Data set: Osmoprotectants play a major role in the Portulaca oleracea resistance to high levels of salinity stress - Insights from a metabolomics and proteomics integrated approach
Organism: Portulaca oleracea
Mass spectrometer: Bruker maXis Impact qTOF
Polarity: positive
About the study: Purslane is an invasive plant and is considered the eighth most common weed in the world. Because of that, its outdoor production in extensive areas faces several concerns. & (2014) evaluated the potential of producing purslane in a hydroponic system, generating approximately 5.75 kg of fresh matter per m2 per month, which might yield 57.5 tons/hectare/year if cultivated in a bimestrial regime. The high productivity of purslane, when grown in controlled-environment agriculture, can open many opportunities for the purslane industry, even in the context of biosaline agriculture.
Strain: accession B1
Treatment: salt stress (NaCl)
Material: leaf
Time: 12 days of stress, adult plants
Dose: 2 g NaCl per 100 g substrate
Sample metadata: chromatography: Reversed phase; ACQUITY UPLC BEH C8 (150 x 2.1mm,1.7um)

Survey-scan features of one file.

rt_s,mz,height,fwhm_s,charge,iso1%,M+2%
947,523.3,4.4e3,4,1,42,-
947,102.1,1.1e4,2,-,-,-
947,479.2,3.7e3,5,-,-,-
948,512.4,6.3e3,5,1,37,-
948,517.4,3.9e3,6,-,-,-
948,429.3,1.5e4,5,1,28,-
948,407.3,5.0e3,5,1,31,-
949,468.4,6.8e3,5,1,33,-
949,473.3,6.7e3,5,1,38,-
949,341.3,4.6e4,5,1,23,3
949,385.3,2.8e4,4,1,26,5
949,424.4,5.0e3,5,1,28,-
949,151.1,3.5e3,8,-,-,-
949,319.3,1.8e4,5,1,23,-
949,399.3,1.0e4,7,-,-,-
950,363.3,1.7e4,5,1,23,-
950,297.2,1.6e4,5,1,21,-
950,357.2,5.7e3,5,-,-,-
950,275.3,4.8e3,5,-,-,-
952,443.3,1.1e4,10,-,-,-
952,102.1,1.1e4,6,-,-,-
953,658.5,4.4e3,19,-,-,-
954,355.3,1.2e4,8,-,-,-
955,614.5,6.3e3,28,1,47,-
955,102.1,8.9e3,1,-,-,-
955,570.5,8.3e3,25,-,-,-
956,531.4,5.9e3,25,1,30,-
956,575.4,4.5e3,20,1,58,-
956,619.4,3.7e3,21,-,-,-
956,571.5,3.5e3,15,-,-,-
957,526.4,1.0e4,25,1,40,-
957,355.3,1.5e4,3,-,-,-
957,487.4,9.5e3,24,1,34,-
958,482.4,9.8e3,22,1,33,-
958,102.1,9.3e3,3,-,-,-
958,399.3,1.5e4,23,1,30,-
958,377.3,8.9e3,25,-,-,-
958,438.4,5.8e3,25,-,-,-
958,356.3,3.9e3,14,-,-,-
959,333.3,5.5e3,18,-,-,-
959,421.4,4.7e3,19,-,-,-
959,443.3,1.5e4,21,1,31,-
960,355.3,1.7e4,13,-,-,-
961,102.1,1.1e4,3,-,-,-
961,598.5,3.3e3,4,1,40,-
962,579.9,3.4e3,15,-,-,-
966,575.4,3.3e3,9,-,-,-
966,195.1,4.2e3,12,-,-,-
967,102.1,1.1e4,8,-,-,-
972,102.1,9.9e3,2,-,-,-
973,256.3,9.1e3,5,1,30,-
973,102.1,1.1e4,3,-,-,-
973,338.3,4.7e3,10,1,25,-
976,425.3,6.4e3,5,1,24,-
977,102.1,1.2e4,2,-,-,-
979,283.3,5.5e3,2,-,-,-
979,369.3,4.9e3,5,-,-,-
981,102.1,1.1e4,3,-,-,-
982,265.3,5.0e3,6,-,-,-
982,282.3,5.1e4,6,1,24,-
983,102.1,1.1e4,5,-,-,-
985,393.3,5.7e3,2,-,-,-
986,270.3,4.3e3,6,-,-,-
987,397.3,1.1e4,17,1,28,-
987,413.3,6.1e3,8,1,29,-
988,393.3,2.4e4,3,-,-,-
989,102.1,1.1e4,2,-,-,-
990,393.3,2.8e4,3,-,-,-
993,393.3,3.8e4,3,1,28,5
994,409.3,7.0e3,10,1,28,-
994,102.1,1.1e4,11,-,-,-
994,371.3,5.5e3,6,-,-,-
996,457.3,5.1e3,14,-,-,-
996,413.3,3.8e3,17,-,-,-
1002,323.1,9.0e3,7,1,20,-
1002,479.2,5.8e3,11,-,-,-
1003,305.1,9.8e3,12,1,24,-
1003,102.1,1.2e4,6,-,-,-
1004,495.2,5.2e3,11,1,31,-
1004,393.3,5.0e3,2,-,-,-
1006,101.1,1.3e4,97,-,-,-
1006,393.3,4.8e3,3,-,-,-
1011,608.9,4.0e3,21,-,-,-
1011,609.4,3.8e3,20,-,-,-
1012,666.9,3.8e3,14,1,46,-
1013,273.1,7.3e3,101,-,-,-
1013,393.3,4.0e3,4,-,-,-
1014,371.2,5.9e3,13,1,29,-
1014,309.1,4.8e3,92,-,-,-
1014,130.2,4.0e3,4,-,-,-
1015,178.1,1.4e4,10,1,15,-
1015,124.0,1.2e4,16,-,-,-
1015,122.0,2.7e4,16,-,-,-
1015,611.4,4.4e3,7,1,25,-
1015,147.0,3.3e3,17,-,-,-
1016,145.0,5.4e3,19,-,-,-
1016,669.4,4.0e3,7,1,35,-
1017,159.0,6.5e3,5,-,-,-
1017,102.1,2.8e4,11,1,8,-
1017,325.3,7.6e3,8,-,-,-
1017,501.4,3.6e3,6,-,-,-
1017,227.0,1.3e4,5,-,-,-
1017,457.3,4.8e3,7,-,-,-
1017,256.3,3.7e3,11,-,-,-
1018,91.0,1.0e4,6,-,-,-
1018,413.3,5.7e3,7,1,41,-
1018,174.9,3.5e3,8,-,-,-
1018,369.3,8.4e3,7,1,23,-
1019,242.9,1.6e4,6,-,-,-
1019,378.9,4.1e3,6,-,-,-
1019,446.9,3.3e3,3,-,-,-
1019,462.9,3.5e3,6,-,-,-
1020,394.9,5.0e3,6,-,-,-
1020,107.0,5.0e3,9,-,-,-
1021,194.1,7.1e3,9,-,-,-
1021,478.8,3.9e3,5,-,-,-
1021,258.9,1.6e4,7,-,-,-
1022,274.9,1.3e4,5,-,-,-
1022,264.8,3.6e3,4,-,-,-
1022,410.8,4.4e3,6,-,-,-
1022,342.9,3.4e3,5,-,-,-
1022,190.9,6.8e3,6,-,-,-
1022,206.9,3.9e3,4,-,-,-
1022,290.8,3.4e3,4,1,33,-
1023,122.9,1.8e4,6,-,-,-
1024,664.5,3.3e3,6,-,-,-
1025,325.3,9.8e3,5,1,19,30
1025,387.1,5.0e3,3,-,-,-
1025,262.0,4.1e3,3,-,-,-
1025,403.1,3.7e3,5,-,-,-
1025,132.0,7.9e3,16,-,-,-
1025,156.0,1.4e4,1,-,-,-
1025,284.3,1.0e4,2,1,22,-
1025,124.1,4.3e3,1,-,-,-
1026,124.0,1.1e4,1,-,-,-
1026,467.8,4.6e3,4,-,-,-
1026,465.2,4.0e3,1,-,-,-
1026,485.8,3.3e3,2,-,-,-
1026,164.0,2.3e4,2,-,-,-
1026,247.2,2.2e4,2,1,15,-
1026,115.0,1.2e4,3,-,-,-
1026,141.0,1.2e4,3,-,-,-
1026,180.0,1.1e4,3,-,-,-
1026,320.9,8.8e3,2,1,19,-
1026,471.8,8.2e3,2,-,-,-
1026,453.8,4.7e3,2,-,-,-
1026,133.0,4.7e3,2,-,-,-
1026,120.0,4.3e3,3,-,-,-
1026,489.8,4.0e3,2,-,-,-
1026,182.0,3.4e3,3,-,-,-
1026,97.0,2.7e5,1,-,-,-
1026,144.0,1.1e5,2,-,-,-
1026,185.0,5.6e4,2,-,-,-
1026,162.0,5.5e4,3,1,6,-
1026,224.1,3.8e4,3,1,14,-
1026,146.0,3.4e4,3,-,-,-
1026,187.0,2.1e4,2,1,14,15
1026,309.9,1.1e4,2,-,-,-
1026,140.0,1.1e4,2,-,-,-
1026,291.9,9.7e3,2,1,24,-
1026,311.9,8.2e3,2,-,-,-
1026,148.0,5.7e3,2,-,-,-
1026,293.9,5.7e3,2,-,-,-
1026,250.9,5.4e3,2,-,-,-
1026,128.0,5.1e3,2,-,-,-
1026,268.9,4.6e3,2,-,-,-
1026,332.9,4.6e3,1,-,-,-
1026,142.0,4.0e3,2,-,-,-
1026,252.9,3.9e3,1,-,-,-
1026,270.9,3.9e3,2,-,-,-
1026,94.0,3.8e3,2,-,-,-
1026,166.0,3.3e3,3,-,-,-
1027,111.0,4.8e4,3,-,-,-
1027,116.0,4.1e4,3,1,13,-
1027,106.0,4.0e4,3,-,-,-
1027,117.0,2.4e4,3,-,-,-
1027,112.0,2.2e4,2,1,15,6
1027,90.5,1.6e4,3,-,-,-
1027,141.0,1.4e4,2,-,-,-
1027,99.0,1.2e4,3,-,-,-
1027,96.5,1.0e4,1,-,-,-
1027,93.0,8.7e3,3,-,-,-
1027,119.0,8.0e3,2,-,-,-
1027,110.0,7.0e3,3,-,-,-
1027,91.5,6.8e3,3,-,-,-
1027,171.0,6.3e3,3,-,-,-
1027,117.5,5.0e3,3,-,-,-
1027,106.5,3.8e3,2,-,-,-
1027,85.0,3.7e3,3,-,-,-
1027,88.0,2.5e5,3,-,-,-
1027,108.5,1.4e5,3,-,-,-
1027,100.5,1.1e5,3,1,14,4
1027,89.0,1.0e5,2,1,14,-
1027,98.0,8.9e4,2,1,3,22
1027,109.5,5.8e4,3,1,12,9
1027,79.0,3.8e4,2,-,-,-
1027,118.0,1.9e4,2,-,-,-
1027,134.0,1.8e4,3,-,-,-
1027,80.0,1.7e4,2,-,-,-
1027,139.0,1.6e4,3,-,-,-
1027,107.0,1.3e4,3,-,-,-
1027,97.5,1.1e4,3,-,-,-
1027,88.5,1.1e4,3,-,-,-
1027,84.0,8.8e3,2,-,-,-
1027,109.0,8.6e3,2,-,-,-
1027,89.5,7.6e3,2,-,-,-
1027,149.0,7.6e3,3,-,-,-
1027,127.0,6.9e3,3,-,-,-
1027,125.0,6.2e3,3,-,-,-
1027,120.0,6.1e3,3,-,-,-
1027,95.0,5.6e3,13,-,-,-
1027,108.0,4.0e3,3,-,-,-
1027,85.0,3.7e3,3,-,-,-
1027,76.0,3.5e3,2,-,-,-
1027,172.0,3.3e3,4,-,-,-
1027,99.5,2.8e5,2,-,-,-
1027,86.5,1.2e4,4,-,-,-
1027,183.0,9.3e3,5,1,21,-
1027,105.0,9.2e3,3,-,-,-
1027,96.0,7.7e3,3,-,-,-
1027,136.0,7.2e3,2,-,-,-
1027,85.0,4.9e3,2,-,-,-
1027,161.0,4.6e3,2,-,-,-
1027,154.0,3.9e3,6,-,-,-
1027,78.5,3.3e3,2,-,-,-
1028,201.0,1.1e4,5,-,-,-
1028,132.0,7.2e3,2,-,-,-
1028,119.0,6.2e3,2,-,-,-
1028,155.0,1.0e4,5,-,-,-
1028,173.0,6.1e3,2,-,-,-
1028,145.0,4.4e3,4,-,-,-
1028,126.0,3.8e3,6,-,-,-
1028,156.0,3.9e3,5,-,-,-
1029,139.0,7.7e3,1,-,-,-
1029,202.0,3.3e3,9,-,-,-
1029,141.0,1.3e4,5,-,-,-
1030,78.0,1.6e4,13,-,-,-
1030,87.5,8.4e3,21,-,-,-
1030,173.0,5.0e3,3,-,-,-
1030,98.5,4.7e4,20,-,-,-
1031,159.0,1.1e4,5,-,-,-
1031,87.0,1.5e5,20,-,-,-
1032,94.0,3.3e3,11,-,-,-
1032,183.0,5.5e3,11,-,-,-
1032,86.0,9.0e3,17,-,-,-
1033,131.9,6.0e3,5,-,-,-
1033,220.0,5.0e3,5,-,-,-
1033,142.0,4.3e4,25,-,-,-
1033,264.9,4.2e3,8,-,-,-
1033,107.5,3.8e3,17,-,-,-
1033,83.0,3.4e3,11,-,-,-
1033,114.0,2.5e4,22,-,-,-
1034,95.5,6.3e3,26,-,-,-
1034,132.0,1.5e4,24,-,-,-
1034,105.0,3.8e3,13,-,-,-
1034,246.9,3.4e3,6,-,-,-
1034,96.0,5.6e4,27,-,-,-
1034,305.9,3.9e3,7,-,-,-
1034,131.0,3.6e3,6,-,-,-
1035,160.0,2.3e4,25,-,-,-
1035,129.0,4.0e3,32,-,-,-
1035,177.0,9.7e3,32,-,-,-
1035,287.9,3.5e3,6,-,-,-
1035,159.0,1.3e4,4,-,-,-
1035,90.9,4.9e3,29,-,-,-
1035,121.1,3.5e3,7,-,-,-
1036,276.9,3.7e3,4,-,-,-
1036,219.0,4.8e3,20,-,-,-
1037,107.0,7.7e3,2,-,-,-
1037,201.0,9.6e3,20,1,17,-
1037,172.0,3.4e3,5,-,-,-
1038,218.0,1.2e4,12,-,-,-
1038,131.9,1.1e4,3,-,-,-
1038,133.9,4.5e3,4,-,-,-
1038,149.9,5.5e3,4,-,-,-
1038,173.0,5.0e3,4,-,-,-
1040,121.1,3.5e3,4,-,-,-
1042,259.9,4.1e3,7,-,-,-
1042,241.9,3.8e3,6,-,-,-
1043,107.0,6.5e3,4,-,-,-
1044,218.0,1.1e4,5,-,-,-
1044,203.0,1.6e4,36,1,23,-
1044,236.0,8.2e3,37,-,-,-
1045,186.0,1.7e4,32,-,-,-
1046,205.0,5.9e3,35,-,-,-
1046,159.0,1.1e4,24,-,-,-
1046,220.0,7.0e3,30,-,-,-
1047,135.9,4.2e3,29,-,-,-
1049,146.0,3.8e3,31,-,-,-
1049,218.0,1.1e4,23,-,-,-
1050,238.0,6.0e3,35,-,-,-
1051,201.0,7.2e3,7,-,-,-
1052,219.0,5.1e3,14,-,-,-
1052,131.0,4.4e3,20,-,-,-
1057,84.1,8.7e3,61,-,-,-
1057,132.0,8.7e3,6,-,-,-
1069,132.0,5.1e3,21,-,-,-
